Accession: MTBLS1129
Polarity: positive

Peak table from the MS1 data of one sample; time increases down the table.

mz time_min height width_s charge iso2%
443.224 0.97 6.0e3 4 - -
586.162 0.97 5.1e3 6 - -
369.127 0.97 5.1e3 6 - -
321.137 0.97 4.7e3 5 - -
437.063 0.97 3.4e3 5 - -
606.099 0.97 3.4e3 6 - -
378.682 0.97 3.3e3 5 - -
364.138 0.97 1.9e4 6 1 -
451.211 0.97 1.2e4 4 2 -
546.720 0.97 7.1e3 4 1 -
341.133 0.97 6.8e3 6 - -
590.134 0.97 6.7e3 6 - -
473.195 0.97 6.4e3 3 2 -
443.220 0.97 5.9e3 3 2 -
538.731 0.97 5.2e3 3 2 -
386.680 0.97 3.8e3 3 - -
329.122 0.98 7.5e3 5 - -
555.159 0.98 3.3e3 6 - -
421.091 0.98 9.8e3 5 - -
394.668 0.98 5.3e3 4 - -
312.125 0.98 5.2e3 2 - -
403.103 0.98 4.9e3 8 - -
309.044 0.98 3.5e3 8 - -
232.026 0.99 6.9e3 11 - -
234.062 0.99 1.4e4 8 - -
360.180 0.99 6.4e3 10 - -
385.094 1.00 7.9e3 7 - -
218.088 1.00 3.3e3 4 - -
318.014 1.01 4.4e3 10 - -
374.120 1.01 3.1e3 4 - -
141.000 1.02 2.1e4 1 - -
198.939 1.02 1.8e4 1 - -
300.006 1.02 1.1e4 8 - -
231.907 1.02 1.1e4 2 - -
469.181 1.02 9.3e3 2 - -
101.950 1.02 4.6e3 18 - -
188.058 1.02 3.2e3 2 - -
344.134 1.03 3.2e3 7 - -
230.100 1.05 7.7e3 5 1 -
236.995 1.06 3.4e3 5 - -
103.516 1.07 3.4e3 4 - -
211.003 1.08 1.5e4 4 1 -
236.070 1.08 1.8e4 11 - -
215.093 1.08 5.6e3 5 - -
294.955 1.08 3.6e3 3 - -
375.223 1.09 3.4e3 9 - -
112.522 1.09 3.3e3 4 - -
229.012 1.09 3.1e3 2 - -
258.133 1.09 3.6e3 2 - -
189.007 1.11 6.2e3 3 1 -
218.151 1.13 6.1e3 5 - -
215.140 1.14 7.4e3 2 - -
226.068 1.14 9.4e3 4 - -
311.124 1.15 4.6e3 5 - -
330.166 1.15 3.3e3 7 - -
230.138 1.16 5.5e3 7 - -
241.156 1.16 3.6e3 3 - -
275.077 1.17 1.1e4 5 - -
251.061 1.17 8.1e3 5 - -
258.133 1.17 8.1e3 3 - -
280.092 1.18 1.5e4 7 - -
288.204 1.18 1.2e4 7 1 -
255.945 1.18 6.0e3 7 - -
200.128 1.19 6.2e3 5 - -
126.993 1.19 4.6e3 4 - -
253.092 1.19 4.4e3 4 - -
218.977 1.19 4.3e3 3 - -
272.936 1.19 3.6e3 6 - -
136.930 1.19 4.1e3 40 - -
255.942 1.21 7.0e3 10 - -
129.979 1.21 3.7e3 7 - -
279.910 1.21 3.2e3 14 - -
195.966 1.22 6.6e3 29 - -
257.975 1.22 5.1e3 12 - -
236.999 1.22 4.2e3 10 - -
279.096 1.23 6.7e3 6 - -
162.007 1.23 4.0e3 15 - -
220.026 1.23 5.0e3 2 - -
239.966 1.24 3.5e3 14 1 -
218.974 1.25 4.0e3 3 - -
268.103 1.25 6.2e3 5 - -
182.985 1.25 3.2e3 24 - -
129.979 1.26 3.3e3 2 - -
236.995 1.26 4.0e3 2 - -
203.081 1.28 9.1e3 2 - -
221.090 1.28 6.4e3 4 - -
348.069 1.28 5.4e3 5 1 -
261.143 1.28 3.3e3 4 - -
218.142 1.28 1.6e4 2 - -
257.979 1.28 5.2e3 2 - -
264.144 1.28 4.4e3 6 - -
231.907 1.29 4.8e3 5 - -
126.990 1.29 4.1e3 5 - -
128.951 1.29 1.8e4 52 - -
279.092 1.29 6.5e3 16 - -
112.006 1.29 4.6e3 50 - -
272.936 1.29 4.2e3 5 - -
158.962 1.30 6.9e3 24 - -
145.002 1.30 3.4e3 9 - -
273.954 1.30 1.0e4 19 - -
255.945 1.30 7.2e3 6 - -
239.966 1.30 3.2e3 3 - -
273.951 1.31 9.1e3 4 - -
255.942 1.31 7.0e3 4 - -
220.026 1.31 5.1e3 2 - -
218.148 1.32 1.2e4 2 - -
162.077 1.32 5.1e3 3 - -
145.006 1.32 3.2e3 2 - -
213.123 1.33 8.3e3 9 - -
258.133 1.33 4.4e3 4 - -
129.979 1.33 3.5e3 6 - -
241.979 1.33 3.2e3 1 - -
272.112 1.34 3.2e3 2 - -
314.970 1.35 5.5e3 4 - -
122.530 1.35 3.8e3 3 - -
244.050 1.35 1.5e4 4 1 -
185.014 1.35 1.4e4 3 - -
226.040 1.35 1.1e4 5 1 -
169.046 1.35 5.7e3 10 - -
102.014 1.35 5.2e3 4 - -
331.070 1.35 4.6e3 3 - -
93.010 1.35 3.2e3 4 - -
231.017 1.36 9.5e3 3 - -
113.523 1.36 5.7e3 4 - -
301.075 1.36 3.5e3 24 - -
185.017 1.36 1.4e4 5 - -
218.151 1.36 8.5e3 2 - -
239.104 1.36 3.9e3 4 - -
280.095 1.36 3.2e3 8 - -
255.010 1.37 3.4e3 15 - -
220.023 1.39 5.1e3 7 - -
231.082 1.40 1.3e4 3 1 -
236.073 1.41 2.1e4 10 - -
130.967 1.42 1.5e4 52 - -
129.981 1.42 3.7e3 2 - -
257.148 1.42 7.2e3 3 - -
249.630 1.43 3.7e3 7 - -
275.172 1.44 5.2e3 5 - -
272.936 1.44 5.0e3 5 - -
151.035 1.44 4.8e3 51 - -
255.945 1.44 7.1e3 5 - -
167.549 1.44 3.4e3 29 - -
236.999 1.45 4.2e3 6 - -
241.976 1.45 3.2e3 3 - -
156.041 1.46 6.1e3 36 - -
208.944 1.46 3.7e3 52 - -
306.081 1.46 1.6e4 6 - -
257.975 1.46 5.8e3 13 - -
322.054 1.46 5.5e3 7 - -
308.047 1.46 5.0e3 7 - -
159.027 1.47 7.9e3 6 - -
559.149 1.47 6.7e3 3 1 -
284.099 1.47 5.8e3 4 - -
229.152 1.47 5.5e3 6 - -
218.977 1.47 4.2e3 3 - -
220.999 1.47 4.8e3 5 - -
309.043 1.47 3.8e3 7 - -
255.006 1.47 3.5e3 6 - -
139.987 1.48 5.0e3 52 - -
236.999 1.48 3.8e3 3 - -
353.041 1.48 5.8e3 6 1 -
129.979 1.50 3.6e3 3 - -
239.966 1.50 3.4e3 15 - -
246.141 1.51 4.1e3 5 - -
176.554 1.51 3.6e3 30 - -
375.196 1.52 1.7e4 3 - -
198.940 1.52 1.6e4 1 1 -
188.919 1.52 1.5e4 1 - -
280.123 1.52 1.4e4 2 - -
220.872 1.52 9.6e3 4 - -
350.831 1.52 8.2e3 2 - -
231.907 1.52 7.9e3 29 - -
101.950 1.52 4.7e3 27 - -
302.080 1.52 4.3e3 1 - -
199.188 1.52 4.2e3 56 - -
250.938 1.52 4.2e3 2 - -
86.095 1.52 3.8e3 2 - -
229.144 1.52 3.4e3 2 - -
182.985 1.53 3.7e3 18 - -
130.016 1.53 3.6e3 8 - -
218.151 1.53 9.2e3 11 1 -
283.165 1.55 3.9e3 7 - -
111.010 1.55 4.6e3 51 - -
236.999 1.55 4.1e3 8 - -
218.977 1.56 4.5e3 3 - -
255.006 1.57 3.6e3 3 - -
272.933 1.57 4.6e3 2 - -
220.023 1.59 6.0e3 8 - -
241.976 1.59 3.1e3 3 - -
158.962 1.59 7.0e3 13 - -
185.024 1.61 5.0e3 3 - -
156.044 1.61 5.8e3 4 - -
255.010 1.62 3.6e3 11 - -
218.977 1.63 4.3e3 3 - -
126.990 1.63 4.1e3 9 - -
255.006 1.63 3.4e3 3 - -
145.001 1.64 4.1e3 16 - -
216.086 1.64 3.1e3 8 - -
173.078 1.66 1.5e4 5 - -
195.963 1.66 5.6e3 13 - -
218.151 1.67 9.4e3 15 - -
215.093 1.68 7.7e3 44 - -
218.974 1.68 4.1e3 5 - -
316.185 1.68 3.7e3 5 - -
306.060 1.68 6.6e3 5 - -
146.976 1.68 3.2e3 15 - -
290.087 1.69 8.6e3 5 - -
152.056 1.69 1.6e4 6 - -
185.561 1.70 3.6e3 34 - -
162.007 1.71 4.6e3 31 - -
289.927 1.71 3.5e3 47 - -
118.122 1.72 8.9e3 37 - -
128.019 1.72 2.2e4 50 - -
273.955 1.73 1.4e4 29 - -
195.966 1.73 5.0e3 1 - -
159.969 1.74 9.2e3 50 - -
187.057 1.74 5.6e3 47 - -
272.933 1.74 4.7e3 3 - -
357.077 1.74 3.2e3 48 - -
203.034 1.74 8.5e3 34 - -
257.979 1.74 6.6e3 8 1 -
236.995 1.74 4.0e3 7 - -
220.023 1.75 7.3e3 5 - -
257.975 1.75 6.6e3 13 - -
145.002 1.75 3.9e3 9 - -
88.024 1.75 3.4e3 45 - -
160.987 1.76 1.4e4 48 - -
291.049 1.76 2.2e4 5 1 -
159.027 1.76 1.2e4 5 - -
189.066 1.76 3.4e3 2 - -
220.999 1.76 3.3e3 4 - -
293.073 1.77 9.7e3 4 - -
134.118 1.77 1.3e4 6 1 -
169.046 1.77 4.0e3 20 - -
343.041 1.77 3.6e3 3 - -
527.159 1.77 3.4e3 3 1 -
79.018 1.78 7.6e3 47 - -
218.977 1.78 4.2e3 2 - -
195.965 1.78 4.9e3 2 - -
217.152 1.79 4.0e3 4 - -
403.227 1.79 3.9e3 2 - -
286.175 1.79 3.2e3 3 - -
328.150 1.80 5.1e3 4 1 -
410.167 1.80 2.1e4 3 1 -
163.061 1.80 4.5e3 2 - -
290.945 1.81 7.2e3 4 - -
432.147 1.81 6.2e3 2 1 -
297.109 1.81 1.0e4 3 - -
158.962 1.81 6.5e3 4 - -
126.992 1.81 4.2e3 12 - -
283.130 1.82 6.1e3 2 - -
218.974 1.82 4.5e3 6 - -
255.010 1.82 3.3e3 9 - -
174.054 1.82 1.1e4 3 - -
150.055 1.82 3.5e3 3 - -
136.075 1.83 1.4e4 3 - -
118.065 1.83 9.7e3 1 - -
94.065 1.83 6.6e3 3 - -
220.023 1.83 5.6e3 3 - -
120.045 1.83 4.5e3 3 - -
293.046 1.83 3.4e3 2 - -
185.024 1.83 6.2e3 14 - -
154.990 1.83 5.7e3 51 - -
248.162 1.83 4.3e3 2 - -
361.243 1.83 4.0e3 2 - -
142.976 1.84 1.7e4 50 - -
112.978 1.85 7.6e3 37 - -
156.041 1.85 6.5e3 14 - -
231.910 1.85 4.3e3 4 - -
202.013 1.85 4.1e3 45 - -
176.555 1.85 4.0e3 20 - -
82.014 1.85 3.8e3 50 - -
236.999 1.85 3.6e3 3 - -
241.979 1.85 3.3e3 4 - -
272.936 1.85 4.6e3 4 - -
373.209 1.85 3.9e3 4 - -
129.979 1.85 3.8e3 3 - -
304.150 1.86 1.5e4 2 1 -
583.281 1.86 1.3e4 2 1 -
167.013 1.86 9.2e3 47 - -
255.944 1.86 8.1e3 24 - -
184.003 1.86 6.0e3 45 - -
357.213 1.86 5.9e3 3 - -
293.114 1.86 4.4e3 2 - -
123.041 1.86 8.7e3 6 - -
139.018 1.86 7.6e3 48 - -
358.210 1.86 6.8e3 2 3 -
70.013 1.86 4.1e3 50 - -
124.087 1.86 3.4e3 6 - -
201.123 1.86 3.4e3 3 - -
326.181 1.87 5.0e3 2 - -
346.034 1.87 4.3e3 2 2 -
284.161 1.87 3.5e3 3 - -
362.155 1.87 3.5e3 4 - -
263.071 1.88 7.1e3 4 - -
406.700 1.88 5.5e3 2 - -
653.109 1.88 5.2e3 2 - -
107.049 1.88 4.5e3 5 - -
195.152 1.88 3.9e3 2 - -
294.147 1.88 3.9e3 3 - -
131.050 1.88 2.2e4 4 1 -
812.382 1.88 3.2e3 2 1 -
453.064 1.89 1.2e4 4 1 -
575.642 1.89 5.5e3 3 1 -
387.273 1.89 4.8e3 2 - -
759.197 1.89 2.2e4 3 1 13
467.081 1.89 2.2e4 3 1 -
302.002 1.89 2.2e4 4 1 6
462.635 1.89 1.9e4 2 2 -
385.083 1.89 1.8e4 3 1 -
572.639 1.89 1.7e4 2 - -
380.097 1.89 1.4e4 3 2 -
721.238 1.89 1.4e4 2 1 27
575.147 1.89 1.1e4 2 2 -
245.061 1.89 1.0e4 4 1 -
210.050 1.89 9.3e3 3 - -
399.139 1.89 8.9e3 3 1 18
371.127 1.89 8.7e3 2 - -
580.126 1.89 7.8e3 2 2 -
578.154 1.89 7.2e3 2 - -
505.032 1.89 7.1e3 3 1 -
657.675 1.89 7.0e3 3 2 -
478.615 1.89 6.9e3 2 2 -
567.157 1.89 6.8e3 2 2 -
553.164 1.89 6.8e3 2 2 -
708.052 1.89 6.7e3 3 - -
481.615 1.89 6.7e3 2 2 -
396.072 1.89 6.6e3 3 2 -
756.189 1.89 6.5e3 2 2 -
373.105 1.89 6.4e3 3 - -
753.187 1.89 6.2e3 2 1 -
940.240 1.89 5.9e3 2 1 -
266.010 1.89 5.7e3 3 - -
375.118 1.89 5.7e3 3 1 -
576.134 1.89 5.6e3 3 1 -
737.214 1.89 5.6e3 2 1 -
473.629 1.89 5.3e3 2 2 -
451.101 1.89 4.7e3 3 - -
545.175 1.89 4.6e3 2 2 -
748.699 1.89 4.4e3 2 1 -
775.167 1.89 4.2e3 2 1 -
389.247 1.89 4.1e3 3 - -
489.061 1.89 3.8e3 3 - -
634.115 1.89 3.8e3 3 - -
571.130 1.89 3.7e3 2 2 -
635.116 1.89 3.6e3 2 2 -
572.384 1.89 3.6e3 2 - -
739.246 1.89 3.3e3 2 - -
548.677 1.89 3.2e3 3 1 -
538.183 1.89 3.2e3 2 - -
361.122 1.89 3.2e3 3 2 -
590.147 1.89 3.2e3 3 1 -
254.161 1.89 3.1e3 2 - -
234.062 1.90 2.2e4 3 - -
188.068 1.90 1.8e4 4 1 -
353.136 1.90 1.6e4 3 - -
743.219 1.90 1.1e4 2 1 -
245.058 1.90 1.0e4 2 1 -
549.156 1.90 9.5e3 3 1 -
665.666 1.90 8.3e3 3 2 -
222.043 1.90 7.1e3 4 - -
602.162 1.90 6.9e3 3 1 26
657.683 1.90 6.8e3 3 2 -
387.125 1.90 6.1e3 3 - -
692.084 1.90 5.9e3 3 - -
407.067 1.90 5.7e3 3 - -
540.193 1.90 5.6e3 2 1 -
354.134 1.90 5.3e3 3 - -
748.708 1.90 4.4e3 2 1 -
328.549 1.90 4.2e3 3 - -
389.095 1.90 4.2e3 2 - -
583.128 1.90 3.4e3 1 - -
286.574 1.90 1.6e4 3 2 -
333.990 1.90 1.2e4 5 - -
670.106 1.90 7.2e3 3 - -
121.625 1.90 4.7e3 2 - -
122.928 1.90 3.9e3 3 - -
375.237 1.90 3.2e3 3 - -
247.128 1.91 1.5e4 2 - -
375.232 1.91 3.7e3 3 - -
267.029 1.91 1.9e4 4 - -
665.144 1.91 5.4e3 2 - -
627.195 1.91 3.9e3 2 - -
278.105 1.92 1.1e4 3 - -
573.253 1.92 1.0e4 2 1 -
343.045 1.92 6.7e3 2 - -
488.106 1.92 6.3e3 2 - -
323.037 1.92 5.5e3 1 - -
566.294 1.92 3.2e3 1 - -
283.651 1.92 1.2e4 2 - -
285.083 1.92 1.0e4 3 - -
306.104 1.92 5.2e3 2 2 -
191.537 1.92 3.6e3 2 - -
136.016 1.92 3.2e3 2 - -
351.999 1.93 3.6e3 6 - -
357.247 1.93 3.9e3 2 - -
267.133 1.94 7.1e3 2 - -
472.281 1.94 1.2e4 2 2 -
322.187 1.94 1.0e4 3 1 -
236.070 1.96 7.1e3 3 - -
